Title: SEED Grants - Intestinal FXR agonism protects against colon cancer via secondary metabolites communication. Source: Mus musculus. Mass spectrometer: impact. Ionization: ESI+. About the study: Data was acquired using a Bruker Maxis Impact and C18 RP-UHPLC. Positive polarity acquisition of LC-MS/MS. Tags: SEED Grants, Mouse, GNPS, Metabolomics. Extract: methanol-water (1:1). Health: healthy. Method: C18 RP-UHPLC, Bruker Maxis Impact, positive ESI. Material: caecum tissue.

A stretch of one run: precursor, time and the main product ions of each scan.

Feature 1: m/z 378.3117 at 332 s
95.0608 4%
107.0646 2%
121.1007 3%
133.0717 2%
135.1177 3%
210.1243 2%
303.2776 4%
305.2949 100%
306.2954 13%
307.2994 3%
317.2931 4%
332.3070 35%
333.3037 11%
334.3226 10%
335.3207 4%
361.2774 2%
378.3110 29%

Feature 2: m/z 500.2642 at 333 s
133.0274 10%
181.0656 5%
183.1019 15%
196.1143 10%
197.1186 20%
198.1286 8%
199.0982 44%
200.1122 7%
209.0870 8%
211.0935 5%
211.1327 73%
212.1384 14%
213.0743 24%
213.1450 14%
217.0622 5%
223.1348 7%
224.0904 10%
226.0861 10%
227.0927 100%
228.0919 14%
235.1404 6%
246.1500 6%
279.2079 5%
325.2749 6%
329.2271 6%
373.1771 5%
387.1757 7%
500.2661 34%

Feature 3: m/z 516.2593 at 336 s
179.0906 4%
196.1111 2%
197.1183 2%
198.0904 5%
199.0972 57%
200.1013 10%
211.1336 2%
240.0999 8%
241.1081 100%
242.1129 13%

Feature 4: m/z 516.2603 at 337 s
179.0902 3%
197.1184 5%
198.0903 6%
199.0969 61%
200.1048 5%
211.1349 4%
240.1030 10%
241.1073 100%
242.1131 14%

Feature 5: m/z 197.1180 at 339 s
108.0485 2%
110.0473 3%
111.0403 2%
116.0627 4%
120.9401 2%
121.0932 2%
128.0702 2%
135.0657 2%
140.0445 3%
152.0631 2%
153.0675 6%
154.0767 17%
155.0236 2%
155.0847 45%
156.0910 4%
156.1515 2%
166.0774 20%
167.0817 3%
168.0912 10%
169.1053 2%
180.0787 7%
181.0871 31%
182.0925 41%
182.1364 3%
183.0991 4%
194.1009 4%
195.1014 11%
197.1172 100%

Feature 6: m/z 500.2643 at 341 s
146.0607 2%
183.1010 5%
197.1334 2%
199.1334 2%
203.1414 2%
211.1023 3%
211.1342 5%
212.1060 29%
213.1093 4%
226.1202 9%
227.1281 100%
228.1337 18%
274.1419 9%
500.2653 18%

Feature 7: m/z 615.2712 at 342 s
168.0916 22%
169.0956 5%
325.1313 9%
326.1390 100%
327.1434 23%
328.1435 3%
615.2702 5%

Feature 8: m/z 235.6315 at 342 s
118.0659 3%
131.0707 3%
146.0571 2%
162.0552 5%
163.0616 8%
164.0777 3%
166.0762 7%
169.0832 2%
171.1044 2%
174.0581 2%
181.0867 11%
182.0957 12%
183.1022 100%
184.1062 16%
196.1123 4%
197.1178 41%
198.1230 8%

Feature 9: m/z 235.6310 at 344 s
147.0460 3%
162.0536 2%
163.0609 4%
164.0681 2%
166.0741 4%
168.0788 2%
169.0893 7%
170.0937 2%
171.1026 2%
181.0867 6%
182.0967 20%
183.1025 100%
184.1062 13%
196.1099 4%
197.1181 28%
198.1259 8%

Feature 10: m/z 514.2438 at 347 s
83.0844 4%
146.0602 15%
148.0761 29%
149.0807 4%
159.0672 5%
164.0700 25%
165.0750 3%
179.0915 7%
183.1064 3%
198.0898 7%
199.0976 65%
200.0993 10%
211.1364 3%
228.1005 3%
237.1141 5%
240.1007 12%
241.1079 98%
242.1099 15%
256.1326 7%
258.1501 3%
274.1432 100%
275.1474 13%
276.1592 11%
277.1618 3%

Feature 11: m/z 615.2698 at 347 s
167.0829 3%
168.0916 37%
169.0950 5%
195.1021 2%
197.1195 5%
325.1305 10%
326.1390 100%
327.1427 16%
328.1477 5%
484.2320 2%

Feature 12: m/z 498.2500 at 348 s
182.0967 4%
183.1029 38%
184.0861 9%
224.1077 7%
225.1127 100%
226.1159 14%

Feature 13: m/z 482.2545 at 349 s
109.0658 3%
169.0903 2%
188.0696 4%
189.1289 2%
195.1016 3%
196.1135 14%
197.1178 83%
198.1201 8%
210.1299 9%
211.1336 100%
212.1385 16%
221.1151 2%
276.1741 4%
277.1851 4%
303.1654 2%
411.1546 2%
464.2381 3%
466.2162 2%
467.2300 6%
482.2521 44%

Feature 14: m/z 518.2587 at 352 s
183.1026 5%
196.1110 16%
197.1181 100%
198.1212 14%
426.2697 3%

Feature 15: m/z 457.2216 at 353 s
119.0847 4%
140.0652 4%
159.0645 3%
182.0706 4%
182.0991 3%
183.0809 13%
183.1041 24%
184.0867 100%
185.0890 12%
186.0953 2%
211.1351 5%
244.1729 3%
311.1562 2%

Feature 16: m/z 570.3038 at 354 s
124.0836 5%
175.1109 6%
183.1008 16%
185.1328 7%
197.1174 16%
206.0884 6%
207.1028 77%
208.1093 11%
211.1275 10%
230.1164 5%
249.1474 31%
250.1527 23%
257.1317 5%
267.1166 6%
280.1710 8%
281.1763 42%
296.1253 5%
346.1897 5%
371.2118 6%
426.2284 6%
509.2273 7%
512.2681 12%
528.2537 16%
537.2759 11%
538.2814 100%
539.2816 42%
540.2897 7%
570.2993 27%

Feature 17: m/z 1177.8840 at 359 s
339.2677 6%
357.2782 100%
358.2815 24%
359.2843 3%
375.2889 14%
376.2917 4%
767.5799 2%
785.5909 11%
786.5947 6%

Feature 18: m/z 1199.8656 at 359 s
413.2658 10%
414.2687 3%
415.2811 100%
416.2849 26%
417.2865 3%
419.1828 7%
433.2920 24%
434.2954 6%
807.5726 18%
808.5771 8%
809.5786 2%

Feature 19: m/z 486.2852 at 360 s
196.1113 13%
197.1182 100%
198.1218 15%
199.1235 2%
210.1271 8%
211.1336 56%
212.1376 14%
471.2606 2%
484.2679 18%
486.2846 31%

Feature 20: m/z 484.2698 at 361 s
196.1120 7%
197.1177 97%
198.1214 16%
210.1273 6%
211.1336 100%
212.1376 19%
469.2460 5%
484.2695 75%

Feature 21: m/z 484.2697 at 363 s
196.1116 13%
197.1181 87%
198.1213 16%
210.1275 9%
211.1336 100%
212.1376 19%
469.2460 7%
484.2697 68%

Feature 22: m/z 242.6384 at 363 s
146.0596 3%
163.0621 4%
182.0936 6%
183.1026 2%
196.1116 16%
197.1181 100%
198.1208 17%
211.1334 7%
212.1404 4%

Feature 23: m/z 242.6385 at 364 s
98.0550 3%
145.0513 3%
147.0442 2%
155.0843 2%
162.0550 6%
163.0642 8%
182.0944 7%
183.1025 4%
196.1127 16%
197.1181 100%
198.1216 20%
199.1232 2%
211.1333 7%
212.1435 3%

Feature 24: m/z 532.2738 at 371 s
107.0842 3%
196.1108 3%
197.1174 32%
198.1197 3%
210.1258 12%
211.1341 100%
212.1367 10%
213.1364 2%
313.1742 2%
331.1942 2%
398.2831 2%
440.2781 10%
485.2744 2%
529.3684 10%
530.3718 6%

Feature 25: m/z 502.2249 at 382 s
182.0979 5%
183.1022 32%
184.1071 5%
197.1161 2%
211.1328 3%
214.0669 7%
228.0849 7%
229.0901 100%
230.0926 19%
231.0884 6%

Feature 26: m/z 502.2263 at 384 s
182.0948 4%
183.1028 30%
184.1052 3%
211.1328 3%
214.0670 8%
228.0830 12%
229.0901 100%
230.0930 13%
231.0867 4%

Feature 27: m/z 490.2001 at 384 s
181.0868 4%
183.1034 3%
197.1169 5%
216.0564 10%
217.0637 100%
218.0650 12%
219.0624 21%

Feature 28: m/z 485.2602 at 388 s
120.0787 8%
149.0228 6%
155.9656 6%
159.0632 7%
163.1485 6%
182.0961 11%
183.1014 45%
184.1050 6%
185.1020 8%
194.0948 8%
195.1001 10%
196.1080 9%
197.1182 100%
198.1212 24%
210.1198 9%
211.1340 22%
242.2809 6%
287.0669 6%
294.0828 7%
295.1584 6%
303.1710 6%
308.2085 7%
311.2063 6%
320.1895 7%
336.1521 6%
353.2060 6%
445.3303 6%
483.3091 6%

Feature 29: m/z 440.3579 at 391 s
93.0698 6%
95.0712 7%
109.0999 7%
119.0877 5%
133.0843 11%
134.0884 10%
157.0954 6%
162.0468 5%
196.1117 31%
197.1180 100%
198.1212 8%
210.1286 9%
211.1328 24%
241.0237 5%
247.0765 6%
253.0556 6%
271.0792 6%
281.0857 6%
283.1736 5%
295.1222 6%
297.1818 6%
301.0497 6%
317.1578 5%
343.1822 8%
387.8055 5%
388.9334 5%
396.3575 8%
427.2318 8%

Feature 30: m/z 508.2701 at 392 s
220.1096 6%
234.1288 12%
235.1335 100%
236.1405 56%
237.1459 6%
268.1323 5%
269.1341 2%
508.2701 90%

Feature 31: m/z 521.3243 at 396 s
124.9985 4%
135.1159 6%
150.0568 7%
157.0604 4%
179.0347 5%
183.0677 3%
183.1010 5%
184.0730 100%
184.1103 5%
185.0746 10%
192.0323 7%
197.1186 12%
201.1014 5%
211.1353 7%
217.0909 4%
225.1127 5%
237.9997 4%
249.0939 4%
254.0464 4%
256.2611 25%
278.9895 4%
334.7210 4%
337.2187 4%
339.2913 5%
364.8835 4%
422.1697 4%
511.3405 4%
519.3270 6%

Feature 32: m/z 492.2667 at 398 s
105.0705 8%
139.0861 7%
143.0838 6%
149.1202 5%
163.1136 6%
183.1012 28%
184.0769 7%
184.1052 8%
195.0995 10%
196.1124 20%
197.1184 100%
198.1235 27%
210.1330 10%
211.1330 71%
212.1395 10%
216.0968 5%
225.0842 7%
235.1029 6%
243.9704 5%
278.1634 5%
279.8078 6%
287.8567 5%
355.6922 11%
375.2529 6%
396.2281 6%
454.3225 5%
476.3686 6%
482.2503 21%

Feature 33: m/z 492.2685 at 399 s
93.0711 6%
113.0319 6%
117.0697 6%
159.1190 6%
173.0749 7%
183.1022 23%
184.1066 8%
185.0940 7%
195.1028 13%
196.1084 9%
197.1178 88%
198.1228 17%
210.1291 6%
211.1333 100%
212.1355 15%
239.1195 7%
245.0506 6%
254.1203 6%
279.1587 6%
297.8027 7%
326.1438 6%
359.1968 6%
377.2708 5%
382.1674 6%
382.3471 5%
431.2477 6%
441.8827 6%
482.2541 8%

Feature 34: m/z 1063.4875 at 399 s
182.0936 2%
196.1112 7%
197.1184 37%
198.1208 5%
210.1273 5%
211.1336 100%
212.1363 15%
482.2542 3%
483.2575 2%
709.3823 7%
710.3898 39%
711.3927 15%
712.3940 3%
982.5212 5%
983.5247 20%
984.5292 11%
985.5236 4%

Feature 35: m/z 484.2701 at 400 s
183.1029 3%
196.1115 11%
197.1184 100%
198.1218 14%

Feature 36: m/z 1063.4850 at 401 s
183.1039 3%
195.1028 2%
196.1143 2%
197.1182 27%
198.1247 2%
210.1287 12%
211.1340 100%
212.1385 15%
484.2633 2%
709.3798 5%
710.3903 32%
711.3929 18%
712.3950 5%
982.5212 6%
983.5326 17%
984.5292 9%
985.5214 3%

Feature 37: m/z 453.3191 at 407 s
115.0376 26%
131.0726 2%
133.1022 3%
149.1317 2%
159.0854 4%
159.1189 3%
166.0892 2%
182.0958 3%
183.1033 9%
187.1502 4%
212.0702 2%
225.1289 2%
247.1716 2%
258.2302 3%
266.0905 3%
286.2252 2%
287.2336 2%
298.8186 2%
315.1847 2%
333.2312 2%
361.2976 2%
377.7159 3%
388.2824 3%
397.0700 2%
424.7310 2%
451.2631 2%
451.2917 2%
453.3187 100%

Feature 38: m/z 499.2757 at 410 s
105.0696 3%
106.0723 3%
149.0985 3%
173.1308 3%
180.0490 3%
184.0746 6%
185.0548 3%
189.1588 3%
196.1126 5%
197.1189 52%
198.1212 9%
209.1153 4%
210.1273 10%
211.1339 100%
212.1389 19%
274.0930 5%
313.2728 5%
323.1480 4%
325.2465 4%
347.0471 4%
348.6602 3%
363.1353 6%
363.2032 4%
441.8625 3%
481.2546 5%
482.2576 19%
483.2365 5%
496.2695 4%

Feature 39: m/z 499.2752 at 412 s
128.0739 4%
158.0813 4%
161.0069 6%
163.1142 5%
165.1700 4%
169.0831 4%
193.1414 4%
196.1096 6%
197.1160 22%
198.1210 7%
199.0946 4%
205.1795 4%
210.1242 16%
211.1345 100%
212.1392 13%
213.1599 6%
217.1299 4%
230.1306 4%
262.0708 4%
293.2234 4%
313.2803 8%
317.2123 5%
330.1902 4%
332.2290 4%
375.7365 4%
376.2125 5%
482.2534 15%
483.2698 8%

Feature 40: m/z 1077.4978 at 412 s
210.1271 12%
211.1340 100%
212.1374 16%
213.1404 4%
482.2560 6%
723.4027 5%
724.4070 19%
725.4105 6%
996.5396 2%
997.5420 17%
998.5447 7%
999.5553 3%

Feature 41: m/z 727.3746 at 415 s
182.1080 5%
199.1085 15%
200.1115 2%
326.1476 3%
344.1629 2%
453.2276 17%
454.2342 100%
455.2378 34%
456.2407 5%

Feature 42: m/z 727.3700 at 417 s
182.1038 7%
198.1005 6%
199.1069 21%
326.1536 3%
453.2307 22%
454.2330 100%
455.2368 35%
456.2408 4%

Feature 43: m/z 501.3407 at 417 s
81.0633 3%
109.1039 3%
118.0657 3%
127.0407 5%
128.0463 3%
133.1048 3%
139.0752 3%
147.1180 3%
161.1310 4%
174.0882 3%
187.1484 3%
196.1102 4%
197.1196 71%
197.1620 3%
198.1214 17%
204.0465 3%
210.1279 8%
211.1331 100%
212.1374 17%
213.1452 6%
235.0924 3%
290.0006 3%
322.1868 3%
339.2834 4%
463.1880 3%
483.3185 3%
487.2893 3%
487.3441 3%

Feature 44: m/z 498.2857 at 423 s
196.1128 4%
197.1181 45%
198.1216 8%
210.1269 7%
211.1337 100%
212.1376 18%
483.2626 2%
498.2852 24%

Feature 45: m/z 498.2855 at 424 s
196.1119 5%
197.1181 50%
198.1216 7%
210.1276 8%
211.1338 100%
212.1373 16%
483.2625 2%
498.2855 33%

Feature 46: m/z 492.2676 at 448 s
183.1031 33%
195.1031 18%
196.1104 9%
197.1185 24%
198.1223 6%
201.1669 2%
210.1256 12%
211.1338 100%
212.1353 15%
213.1388 2%
269.1419 3%
281.1337 2%
288.1562 4%
356.2020 3%
482.2536 4%
490.3485 2%

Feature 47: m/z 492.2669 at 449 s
157.1020 4%
163.1089 5%
183.1034 41%
184.1090 9%
189.1291 6%
195.1032 15%
196.1127 10%
197.1171 16%
198.1204 9%
201.0047 5%
204.2017 4%
210.1304 20%
211.1349 100%
212.1369 20%
213.1408 4%
214.0222 5%
218.0640 5%
231.1422 4%
233.0528 4%
249.1457 4%
261.2182 5%
279.8767 5%
348.1864 5%
355.7061 7%
366.7618 6%
457.3517 5%
471.3499 7%
482.2461 5%

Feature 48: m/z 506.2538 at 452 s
85.0275 2%
93.0711 3%
105.0693 100%
106.0735 7%
111.0409 3%
119.0478 26%
121.0655 10%
129.0577 3%
185.0950 5%
209.1333 3%
249.1116 47%
250.1161 6%
313.2729 2%
369.1641 3%

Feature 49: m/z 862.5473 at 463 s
196.1105 5%
197.1176 29%
198.1202 3%
210.1279 8%
211.1333 100%
212.1367 19%
213.1374 3%

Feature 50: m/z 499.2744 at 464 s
195.1054 2%
196.1138 5%
197.1179 40%
198.1230 4%
210.1270 17%
211.1331 100%
212.1373 16%
283.1534 2%
362.7061 4%
482.2556 15%
483.2545 5%

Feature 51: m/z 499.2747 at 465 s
195.1021 2%
196.1099 7%
197.1175 42%
198.1222 4%
209.1179 2%
210.1263 22%
211.1335 100%
212.1367 14%
283.1530 3%
482.2538 16%
483.2593 3%
